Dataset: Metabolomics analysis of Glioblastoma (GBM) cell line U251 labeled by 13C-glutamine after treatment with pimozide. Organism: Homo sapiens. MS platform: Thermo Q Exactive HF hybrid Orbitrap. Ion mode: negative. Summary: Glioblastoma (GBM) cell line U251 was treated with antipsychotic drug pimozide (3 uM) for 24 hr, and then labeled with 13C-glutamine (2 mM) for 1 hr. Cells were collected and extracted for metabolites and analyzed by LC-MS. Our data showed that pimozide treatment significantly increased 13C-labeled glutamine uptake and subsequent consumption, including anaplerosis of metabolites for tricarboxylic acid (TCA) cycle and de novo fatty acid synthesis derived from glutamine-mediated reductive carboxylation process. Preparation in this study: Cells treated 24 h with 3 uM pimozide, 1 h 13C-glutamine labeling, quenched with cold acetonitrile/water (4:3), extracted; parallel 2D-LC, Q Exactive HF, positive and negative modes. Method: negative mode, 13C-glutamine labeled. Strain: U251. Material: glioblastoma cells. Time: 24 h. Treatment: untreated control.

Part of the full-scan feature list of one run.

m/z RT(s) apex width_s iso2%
119.035 100 4.3e5 1 -
221.030 100 4.1e5 1 -
249.055 100 4.1e5 2 -
233.078 100 3.6e5 1 -
225.007 100 3.5e5 1 -
187.042 100 3.5e5 1 -
242.028 100 3.4e5 1 -
662.604 100 3.3e5 1 -
71.014 100 3.1e5 1 -
162.041 100 2.4e5 1 -
102.056 100 2.4e5 2 -
293.045 100 2.3e5 1 -
404.131 100 2.3e5 1 -
171.029 100 2.3e5 1 -
702.086 100 2.1e5 1 -
146.028 100 1.3e6 2 -
114.020 100 9.9e5 1 -
177.050 100 6.2e5 1 -
205.035 100 5.5e5 2 -
254.072 100 3.9e5 2 -
94.674 100 3.5e5 1 -
566.089 101 9.3e5 1 -
144.012 101 7.7e5 1 -
576.030 101 6.1e5 2 -
100.023 101 5.8e5 1 -
141.276 101 5.0e5 1 -
503.105 101 4.5e5 1 -
730.090 101 3.3e5 1 -
481.124 101 3.2e5 1 -
571.103 101 2.8e5 1 -
615.160 101 9.2e5 2 -
248.023 101 7.4e5 2 -
204.033 101 5.7e5 2 -
253.040 101 4.6e5 1 -
209.050 101 3.3e5 1 -
166.051 101 3.2e5 1 -
409.068 101 3.2e5 3 -
77.143 101 4.9e5 2 -
109.245 101 3.8e5 1 -
288.065 101 3.8e5 3 -
76.645 101 2.8e5 2 -
440.486 101 2.4e5 1 -
272.088 101 1.4e6 3 -
640.159 101 1.3e6 3 15
344.032 101 1.0e6 4 -
216.031 101 5.9e5 2 -
262.057 101 3.2e5 1 -
161.046 101 3.2e5 2 -
401.062 101 2.8e5 4 -
349.048 101 2.5e5 4 -
651.116 101 2.1e5 2 -
404.052 101 1.6e6 4 -
657.124 101 7.5e5 4 11
75.905 101 2.5e5 3 -
332.071 101 2.2e5 1 -
119.017 102 3.5e5 4 -
304.078 102 1.1e6 4 -
331.069 102 2.4e5 4 -
195.051 102 2.1e5 4 -
286.068 102 1.8e5 1 -
335.070 102 1.7e5 3 -
235.046 102 4.6e5 4 -
366.032 102 7.0e5 4 -
253.060 102 1.8e5 2 -
222.099 102 5.3e5 2 -
369.051 102 4.3e5 4 -
679.107 103 2.6e5 3 -
396.045 103 1.1e6 5 -
431.051 103 2.0e5 3 -
432.487 103 1.9e5 2 -
517.110 103 1.7e5 3 -
401.991 103 3.4e5 4 -
371.049 103 1.8e5 3 -
365.037 103 2.3e5 4 -
162.023 104 4.7e5 11 -
393.030 104 2.2e5 4 -
380.008 104 2.0e5 3 -
403.989 104 1.6e5 3 -
391.033 104 5.0e5 4 -
134.036 104 3.5e5 4 -
287.994 104 9.3e5 3 -
443.975 104 5.6e5 4 75
527.969 104 3.6e5 10 -
448.015 104 3.5e5 4 -
225.061 104 3.4e5 41 -
150.040 104 2.8e5 3 -
149.056 104 2.1e5 19 -
103.040 105 3.5e5 3 -
309.976 105 2.2e5 2 -
115.004 105 9.7e5 4 -
204.988 105 2.7e5 3 -
124.007 106 2.5e5 31 -
134.943 106 2.3e5 22 -
164.957 106 5.5e5 40 -
147.049 106 1.7e5 11 -
128.960 106 5.7e5 102 -
212.887 106 2.2e5 9 -
132.946 107 6.4e5 26 -
156.925 107 4.5e5 20 -
108.902 107 2.6e5 22 -
209.021 107 2.0e5 9 -
248.879 107 1.7e5 8 -
360.971 107 1.6e5 10 -
252.880 107 3.5e5 9 -
250.879 107 2.5e5 25 -
268.801 107 2.0e5 8 -
201.802 107 8.4e5 7 -
246.882 107 1.9e5 8 -
204.004 107 2.3e5 15 -
215.033 108 4.2e5 11 -
170.944 108 3.0e5 25 -
210.842 108 1.6e5 7 -
248.960 108 2.6e5 28 -
110.899 108 2.1e5 21 -
249.881 108 2.0e5 8 -
166.833 108 4.4e5 7 -
251.880 108 1.7e5 8 -
158.847 108 7.9e5 8 -
154.928 108 1.4e6 21 -
96.922 108 7.7e5 21 -
180.973 108 5.9e5 40 -
150.887 108 4.9e5 14 -
152.884 108 4.7e5 10 -
118.931 108 2.0e5 26 -
104.954 109 1.6e6 37 -
213.889 109 3.6e5 6 -
163.840 109 3.0e5 7 -
238.932 109 2.8e5 23 -
215.886 109 2.3e5 6 -
127.870 109 2.1e5 7 -
206.002 109 2.0e5 15 -
198.808 109 1.9e5 7 -
228.903 109 1.6e5 10 -
254.880 109 1.6e5 8 -
255.822 109 3.1e5 6 -
257.820 109 2.6e5 6 -
114.990 110 1.6e5 40 -
270.960 113 6.5e5 6 -
176.056 113 2.7e5 6 -
272.956 113 2.4e5 5 -
328.919 113 1.7e5 5 -
113.015 113 2.1e5 5 -
248.978 113 1.3e6 6 -
173.009 113 3.9e5 6 -
213.002 113 3.4e5 5 -
280.988 113 2.8e5 6 -
263.020 113 1.9e5 5 -
115.022 113 6.4e5 6 -
217.015 113 3.2e5 6 -
254.988 113 2.2e5 6 -
177.023 113 1.7e5 5 -
259.006 113 4.5e5 7 -
114.019 113 5.5e5 6 -
310.978 113 1.9e5 6 -
252.992 114 5.9e5 6 -
250.973 114 3.7e5 6 -
274.974 114 3.0e5 7 -
112.012 114 2.3e5 5 -
127.870 118 2.3e5 16 -
198.808 119 1.9e5 27 -
125.873 119 3.8e5 17 -
213.889 120 4.3e5 13 -
215.886 120 2.7e5 13 -
180.900 123 2.0e5 111 -
161.843 125 3.0e5 28 -
628.056 129 3.1e5 39 -
289.067 132 7.3e5 5 -
199.097 132 2.3e5 2 -
279.040 132 1.8e5 1 -
143.071 132 1.8e5 1 -
253.083 132 1.4e6 1 -
187.134 132 1.7e5 1 -
185.082 132 3.5e5 1 -
129.056 132 2.8e5 2 -
211.097 132 2.3e5 1 -
197.082 132 1.6e5 1 -
193.815 132 3.9e5 29 -
255.066 132 2.7e5 1 -
173.118 133 2.4e5 2 -
121.029 133 4.9e5 8 -
255.822 134 5.6e5 28 -
205.840 134 4.8e5 31 -
257.819 134 5.4e5 28 -
207.837 134 4.4e5 30 -
278.152 134 7.7e5 2 31
310.163 134 2.4e5 2 -
300.135 134 1.6e5 2 -
259.816 135 1.8e5 16 -
171.066 136 2.3e5 3 -
126.936 136 1.6e5 16 -
204.944 137 1.7e5 11 -
175.044 137 4.5e5 22 -
216.031 137 3.5e5 36 -
607.077 137 3.1e5 47 -
130.051 137 2.7e5 22 -
83.025 138 1.7e5 40 -
127.001 138 7.2e5 11 -
606.073 139 1.4e6 54 -
115.040 141 1.8e5 12 -
228.160 142 4.8e5 4 -
138.020 143 4.7e5 1 -
159.103 143 2.2e5 1 -
157.051 143 5.1e5 1 -
131.071 143 1.9e5 1 -
228.993 143 1.9e5 11 -
145.087 143 4.0e5 1 -
250.121 143 1.8e5 1 -
170.987 144 1.7e5 2 -
293.893 144 2.8e5 5 -
295.890 144 2.4e5 6 -
166.015 144 3.9e5 2 -
201.039 145 2.3e5 7 -
148.034 145 1.9e5 18 -
117.056 146 6.6e5 2 -
113.003 146 2.2e5 58 -
152.047 147 3.8e5 18 -
177.040 148 2.4e5 7 -
404.052 150 2.7e5 16 -
309.088 150 4.6e5 15 -
231.062 150 3.2e5 13 -
248.023 151 2.2e5 11 -
176.019 151 2.0e5 6 -
177.022 151 1.0e6 6 -
312.096 151 6.1e5 15 -
313.087 151 3.8e5 15 -
635.142 151 2.8e5 11 -
261.072 151 1.9e5 14 -
129.019 151 9.9e5 11 -
175.016 151 2.9e5 5 -
133.033 152 3.1e5 6 -
178.026 152 1.9e5 6 -
310.090 152 3.0e5 15 -
272.088 152 2.6e5 11 -
613.160 153 4.8e5 10 -
330.053 153 2.2e5 17 -
618.177 153 2.0e5 9 12
160.061 154 1.0e6 7 -
71.014 156 1.9e5 1 -
187.004 158 2.2e5 4 -
182.990 158 4.0e5 5 -
118.014 158 3.5e5 4 -
111.009 158 1.1e6 19 -
71.014 158 2.6e5 3 -
172.962 158 2.3e5 4 -
197.038 158 3.0e5 18 -
304.078 158 1.7e5 13 -
114.019 159 3.0e5 19 -
217.016 162 2.2e5 15 -
217.083 163 4.3e5 23 -
128.035 168 1.4e6 32 -
136.863 168 3.0e5 77 -
132.868 169 8.1e5 80 -
86.008 169 1.6e5 12 -
134.865 169 7.9e5 78 -
163.839 169 1.8e5 26 -
159.030 170 1.8e5 56 -
117.010 171 2.1e5 16 -
118.014 171 1.7e5 17 -
119.017 171 1.2e6 18 -
78.959 171 1.9e5 76 -
168.067 179 1.9e5 13 -
277.841 181 6.1e5 19 -
279.839 181 1.7e5 19 -
208.028 183 1.2e6 4 -
275.845 183 6.7e5 19 -
281.855 183 3.9e5 23 -
289.067 183 3.1e5 14 -
293.893 185 5.9e5 25 -
295.890 185 5.7e5 24 -
288.876 185 3.1e5 23 -
290.873 185 3.0e5 24 -
297.887 185 1.9e5 22 -
203.799 190 1.9e5 40 -
181.838 193 5.3e5 38 -
193.816 194 1.1e6 43 -
259.816 194 7.8e5 47 -
198.808 194 5.0e5 44 -
69.009 194 3.2e5 164 -
256.822 194 1.7e5 47 -
259.004 197 1.9e5 32 -
183.834 197 1.7e5 36 -
163.847 200 2.2e5 28 -
125.873 201 1.1e6 31 -
179.841 201 6.5e5 38 -
127.870 201 6.3e5 33 -
196.811 201 4.2e5 39 -
209.833 201 1.2e6 32 -
200.805 202 2.5e5 39 -
86.008 202 1.6e5 4 -
177.845 203 2.1e5 43 -
172.842 204 3.2e5 30 -
279.857 206 9.3e5 16 -
281.874 206 3.3e5 11 -
283.871 206 3.2e5 13 -
241.884 206 2.4e5 16 -
277.860 206 1.0e6 14 -
190.928 206 7.5e5 128 -
146.939 207 3.8e5 121 -
161.850 209 2.6e5 29 -
174.840 209 3.1e5 28 -
203.844 209 2.5e5 30 -
119.907 211 1.9e5 33 -
215.868 211 8.1e5 39 63
258.818 211 1.7e5 46 -
163.897 211 2.1e5 37 -
137.036 213 2.0e5 23 -
208.028 213 7.4e5 31 -
198.074 214 3.5e5 6 -
121.033 214 1.1e6 20 -
276.017 214 1.7e5 6 -
119.026 214 2.4e5 21 -
190.888 215 2.2e5 40 -
206.973 215 2.1e5 87 -
178.978 216 4.5e5 93 -
144.923 218 1.0e6 49 -
101.934 219 1.7e5 46 -
100.933 220 1.5e6 49 -
115.921 220 8.3e5 47 -
342.905 220 3.9e5 6 -
154.062 220 3.1e5 21 -
118.924 220 1.6e5 24 -
248.054 220 9.7e5 6 -
340.908 220 4.2e5 6 -
238.025 220 2.5e5 5 -
279.038 222 6.6e5 7 -
243.062 222 1.6e5 9 -
281.035 223 2.1e5 6 -
175.025 225 3.4e5 16 -
191.020 225 8.0e5 17 -
147.030 225 2.5e5 19 -
145.992 225 1.8e5 4 -
195.033 225 2.1e5 16 -
419.987 226 1.9e5 6 -
240.051 228 3.5e5 7 -
235.926 228 1.9e5 41 -
155.866 228 7.5e5 32 -
153.869 230 1.2e6 32 -
169.070 232 1.7e5 20 -
204.043 232 2.4e5 20 -
294.923 232 1.9e5 16 -
150.056 232 1.8e5 20 -
276.017 232 3.0e5 28 -
292.925 233 5.8e5 15 -
290.928 233 5.9e5 15 -
162.023 233 5.1e5 27 -
213.010 234 2.3e5 13 -
198.075 234 7.9e5 29 -
149.994 237 1.2e6 2 -
340.908 237 2.3e5 13 -
342.905 238 2.2e5 13 -
139.002 238 2.0e5 2 -
130.051 241 1.2e6 20 -
145.992 242 2.0e5 9 -
248.054 242 1.2e6 19 -
303.083 242 7.5e5 6 -
238.025 242 3.4e5 14 -
253.083 242 3.9e5 4 -
124.955 243 2.6e5 2 -
100.946 243 2.8e5 2 -
98.949 243 8.7e5 2 -
200.998 243 1.8e5 3 -
180.989 244 2.8e5 4 -
244.985 244 3.9e5 3 -
308.997 244 3.0e5 7 -
98.956 244 3.6e5 2 -
383.122 245 2.2e5 10 -
192.991 246 1.8e5 4 -
194.988 246 1.1e6 2 -
293.179 246 6.0e5 2 -
291.007 246 3.3e5 8 -
168.989 246 5.0e5 2 -
212.979 246 3.3e5 2 -
162.999 246 2.4e5 2 -
309.173 246 2.2e5 2 -
149.987 247 3.2e5 2 -
341.004 247 2.0e5 8 -
373.011 247 1.7e5 7 -
276.991 247 2.7e5 6 -
355.020 248 1.6e5 7 -
323.013 248 1.9e5 8 -
118.992 249 1.1e6 2 -
130.992 249 1.1e6 2 -
259.001 249 5.4e5 7 -
181.014 249 2.6e5 2 -
226.995 250 6.2e5 2 -
209.085 250 3.6e5 2 -
137.036 250 2.4e5 5 -
422.087 250 2.1e5 23 -
138.971 250 2.2e5 1 -
99.926 250 9.1e5 14 -
131.091 250 4.7e5 27 -
339.199 250 2.7e5 2 -
273.016 250 2.3e5 8 -
240.974 251 3.7e5 2 -
311.168 252 4.8e5 3 -
209.004 252 3.5e5 4 -
208.984 252 2.9e5 2 -
272.980 252 2.1e5 2 -
325.184 252 6.8e5 3 -
176.998 252 6.3e5 2 -
